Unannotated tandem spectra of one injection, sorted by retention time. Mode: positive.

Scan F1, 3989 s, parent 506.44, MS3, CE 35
466.7182 (5)
464.8280 (6)
448.4144 (100)
447.5543 (84)
443.5556 (7)
351.1380 (10)
311.5256 (7)
266.5139 (8)
249.4030 (6)
181.0223 (5)

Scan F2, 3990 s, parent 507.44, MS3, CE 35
489.4067 (20)
484.9563 (9)
480.4702 (8)
448.4332 (100)
447.2673 (12)
312.3958 (5)

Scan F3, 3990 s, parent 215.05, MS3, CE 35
197.0633 (100)
187.1293 (62)
172.9707 (13)
169.0288 (28)
140.7435 (9)

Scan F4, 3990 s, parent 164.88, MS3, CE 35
146.9615 (100)
137.1600 (12)
129.0707 (28)
123.0841 (8)
121.1317 (3)

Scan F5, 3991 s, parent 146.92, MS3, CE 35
128.8192 (56)
119.0127 (62)
105.0925 (66)
83.0844 (8)
80.8535 (31)
68.7789 (100)

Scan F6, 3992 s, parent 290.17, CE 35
272.2375 (19)
258.2513 (10)
251.2171 (4)
244.1451 (4)
205.0936 (28)
177.1078 (7)
166.1559 (5)
163.0358 (25)
154.0961 (48)
137.0165 (100)
130.9156 (5)
111.9040 (12)
85.8870 (23)
75.8984 (3)

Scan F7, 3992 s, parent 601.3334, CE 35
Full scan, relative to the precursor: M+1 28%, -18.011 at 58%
594.3281 (22)
576.2783 (100)
575.2029 (29)
469.7108 (41)
453.9183 (20)
240.7973 (19)

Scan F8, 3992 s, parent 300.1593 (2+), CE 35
283.1212 (14)
282.2431 (14)
281.2949 (12)
215.0121 (100)
173.0054 (22)
164.0707 (5)
111.9906 (9)

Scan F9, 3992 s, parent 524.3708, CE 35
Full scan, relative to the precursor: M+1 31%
507.4438 (100)
506.4597 (55)
446.3353 (5)
184.0492 (20)

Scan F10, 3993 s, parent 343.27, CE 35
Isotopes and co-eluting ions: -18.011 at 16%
326.1721 (26)
325.2482 (100)
315.2435 (3)

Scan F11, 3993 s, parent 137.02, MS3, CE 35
122.0354 (100)

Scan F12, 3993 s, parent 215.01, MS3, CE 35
197.0020 (100)
187.1088 (38)
173.0254 (7)
168.9848 (38)

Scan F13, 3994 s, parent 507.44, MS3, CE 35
489.2531 (4)
475.3617 (7)
448.4451 (100)
447.4798 (19)
326.9130 (12)
298.4814 (13)
247.5389 (7)
195.4868 (4)

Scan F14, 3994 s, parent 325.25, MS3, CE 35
310.2183 (7)
308.2053 (5)
307.1667 (100)
292.9965 (7)
289.5081 (10)
265.3065 (4)
261.0502 (3)
251.1421 (4)
247.2610 (41)
243.0062 (8)
241.2359 (3)
234.8917 (5)
219.3225 (6)
215.0638 (4)
213.2275 (4)
211.1274 (12)
207.2309 (4)
197.2196 (13)
184.9305 (11)
182.9887 (10)
181.0240 (9)
168.7303 (3)
167.6974 (3)
163.2182 (3)
143.1466 (12)
137.0779 (10)
128.9199 (4)
109.1717 (7)
94.9844 (7)

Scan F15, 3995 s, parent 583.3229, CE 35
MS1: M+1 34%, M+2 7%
565.2687 (100)

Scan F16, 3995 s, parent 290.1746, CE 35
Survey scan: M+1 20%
280.9065 (3)
275.1592 (4)
273.0166 (8)
272.2368 (25)
258.1866 (5)
244.2036 (6)
205.1027 (48)
189.1078 (11)
177.0914 (9)
163.0282 (34)
154.1723 (64)
140.1823 (3)
137.0577 (100)
130.9951 (5)
112.0395 (17)
85.9593 (30)

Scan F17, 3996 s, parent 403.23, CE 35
385.2248 (5)
290.2605 (100)

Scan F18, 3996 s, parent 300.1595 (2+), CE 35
283.1077 (8)
282.2432 (13)
281.1908 (13)
268.2637 (4)
215.0911 (100)
187.0910 (6)
172.9995 (28)
164.1477 (4)
111.9758 (12)

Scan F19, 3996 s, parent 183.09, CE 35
164.9461 (100)
151.0493 (23)
146.8660 (60)
141.9573 (7)
128.8732 (9)

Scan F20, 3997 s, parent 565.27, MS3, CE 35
421.3045 (4)
341.4037 (100)

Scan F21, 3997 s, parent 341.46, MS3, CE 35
320.1276 (19)
285.5489 (86)
267.1954 (52)
265.1331 (100)
229.0793 (71)
178.8506 (18)
164.9698 (16)
153.0051 (10)
149.2436 (18)
135.0605 (28)
131.2584 (13)
129.0409 (17)
122.9483 (15)
110.7850 (64)
108.9158 (7)
106.7954 (13)
98.9545 (25)

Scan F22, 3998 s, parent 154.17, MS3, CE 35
112.0127 (100)
109.7684 (4)

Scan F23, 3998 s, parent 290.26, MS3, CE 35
205.0719 (100)
162.7792 (44)
154.3351 (21)
145.0248 (21)
136.9001 (8)
111.8538 (16)
85.8501 (19)

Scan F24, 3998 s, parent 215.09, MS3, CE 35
197.0782 (100)
187.1641 (58)
169.1376 (33)

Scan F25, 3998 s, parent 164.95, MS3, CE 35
147.0241 (100)
146.4010 (5)
128.9328 (20)
94.9605 (4)

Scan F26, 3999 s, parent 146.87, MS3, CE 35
133.7678 (80)
128.9005 (97)
118.8979 (44)
68.6516 (100)
51.3694 (33)

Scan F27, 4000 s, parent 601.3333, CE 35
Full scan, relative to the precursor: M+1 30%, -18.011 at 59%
592.4735 (4)
591.8268 (10)
587.5588 (7)
583.8613 (7)
583.0472 (100)
565.4720 (4)
551.2457 (4)
544.7158 (3)
539.3912 (3)
527.9463 (4)
526.6856 (11)
488.4316 (6)
464.1171 (9)
460.9642 (7)
455.3967 (3)
438.3947 (3)
410.2146 (10)
367.2859 (6)
301.2127 (3)
299.1710 (11)
278.9657 (3)

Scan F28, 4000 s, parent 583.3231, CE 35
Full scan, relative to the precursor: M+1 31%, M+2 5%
565.2899 (100)
402.2918 (4)
341.3692 (38)

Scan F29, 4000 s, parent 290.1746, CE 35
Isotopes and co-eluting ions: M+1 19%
272.2460 (13)
258.2174 (7)
205.0193 (53)
177.1344 (9)
172.8477 (4)
163.0347 (22)
154.1433 (45)
137.0044 (100)
130.9054 (7)
112.0355 (11)
86.0135 (22)

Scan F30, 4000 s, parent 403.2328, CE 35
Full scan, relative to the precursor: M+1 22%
385.1920 (4)
290.1656 (100)

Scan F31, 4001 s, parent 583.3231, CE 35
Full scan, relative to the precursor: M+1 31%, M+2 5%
568.7440 (6)
566.3530 (83)
565.2798 (100)
422.2627 (3)
402.3082 (7)
342.3907 (19)
341.3887 (26)
304.0596 (4)

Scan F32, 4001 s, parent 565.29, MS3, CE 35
341.3561 (100)

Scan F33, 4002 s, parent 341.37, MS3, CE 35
323.2512 (28)
293.2101 (11)
285.1322 (100)
267.0619 (39)
265.5114 (14)
249.1934 (45)
247.3158 (38)
218.9949 (32)
215.0871 (19)
209.9601 (10)
193.1280 (5)
165.1642 (6)
161.4067 (19)
137.2239 (8)
134.7428 (13)
123.1687 (39)
120.8208 (21)
111.0145 (32)
108.9938 (23)
106.9291 (28)
100.9717 (15)

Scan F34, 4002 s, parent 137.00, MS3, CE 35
98.6154 (100)

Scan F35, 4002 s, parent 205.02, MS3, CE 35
190.0481 (3)
186.9408 (10)
177.1026 (12)
175.1691 (8)
173.7552 (4)
172.9006 (21)
163.1152 (33)
161.1770 (4)
144.9159 (4)
136.8963 (100)

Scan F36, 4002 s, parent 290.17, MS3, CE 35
272.3386 (6)
258.1751 (12)
205.0711 (36)
187.2416 (5)
177.1143 (7)
163.0066 (31)
154.1936 (45)
152.9632 (4)
136.9463 (100)
112.0531 (4)
86.0155 (21)

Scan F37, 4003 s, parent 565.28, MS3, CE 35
547.2599 (4)
341.4374 (100)

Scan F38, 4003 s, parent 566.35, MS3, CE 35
548.3085 (6)
483.3163 (5)
438.0463 (3)
342.3699 (100)
341.4304 (39)

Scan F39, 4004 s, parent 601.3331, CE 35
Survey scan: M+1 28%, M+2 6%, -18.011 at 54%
593.1420 (8)
592.0071 (4)
589.3619 (18)
587.1208 (15)
585.5004 (20)
583.2569 (100)
582.2264 (25)
568.4391 (6)
565.0197 (22)
556.2963 (3)
544.0339 (4)
541.5654 (12)
540.2875 (7)
535.2966 (3)
530.5158 (4)
511.3480 (6)
463.1547 (15)
432.1630 (9)
428.2489 (8)
421.0829 (4)
399.7008 (19)
398.9665 (4)
393.1344 (5)
301.9833 (4)
267.1602 (5)
254.8192 (6)
251.1984 (5)
174.0615 (3)

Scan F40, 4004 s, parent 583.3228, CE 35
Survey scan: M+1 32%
565.2810 (100)
402.3708 (6)
341.3163 (38)

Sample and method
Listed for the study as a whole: food metagenome, blank sample
Acquired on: LTQ-FT (Thermo Fisher Scientific)
Sample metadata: food: Pork sausage Vienna; organism: food metagenome
Dataset: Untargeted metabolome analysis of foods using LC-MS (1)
